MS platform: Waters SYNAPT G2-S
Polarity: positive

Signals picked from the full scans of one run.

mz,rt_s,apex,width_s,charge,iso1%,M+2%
372.3090,174,2.1e3,26,-,-,-
561.3066,174,2.1e3,16,-,-,-
693.1594,179,2.7e3,85,1,38,-
742.0712,179,2.2e3,25,-,-,-
149.0822,179,2.0e3,16,-,-,-
677.1846,179,1.8e3,89,-,-,-
387.2128,179,1.3e3,30,-,-,-
319.1146,179,1.2e3,21,-,-,-
519.2910,179,1.1e3,33,-,-,-
666.1404,183,3.7e3,42,1,34,70
273.0587,183,3.0e3,25,-,-,-
263.0955,183,2.3e3,17,-,-,-
652.1641,183,2.2e3,136,-,-,-
323.1299,183,1.9e3,26,-,-,-
394.2107,183,1.1e3,30,-,-,-
753.1163,183,9.6e2,59,-,-,-
778.2157,186,2.2e3,17,-,-,-
634.1926,186,1.8e3,143,-,-,-
751.1193,186,1.4e3,85,-,-,-
551.6297,186,1.4e3,215,-,-,-
750.5586,186,1.4e3,50,-,-,-
596.3264,186,1.1e3,35,-,-,-
544.2632,186,9.7e2,21,-,-,-
178.1436,186,9.7e2,33,-,-,-
161.1327,186,7.9e2,50,-,-,-
476.3048,191,6.7e3,25,-,-,-
564.3559,191,5.8e3,25,-,-,-
552.4004,191,2.6e3,33,-,-,-
450.2664,191,2.5e3,59,-,-,-
181.1701,191,1.7e3,143,-,-,-
609.3857,191,1.5e3,26,-,-,-
550.3271,195,6.1e3,22,1,36,-
363.2154,195,2.7e3,26,-,-,-
280.0962,195,2.2e3,123,-,-,-
486.5015,195,1.6e3,253,-,-,-
653.4121,195,1.3e3,17,-,-,-
241.2349,195,1.2e3,63,-,-,-
273.1661,195,8.6e2,47,-,-,-
506.3582,200,7.6e3,35,1,30,-
608.2981,200,7.6e3,33,1,30,-
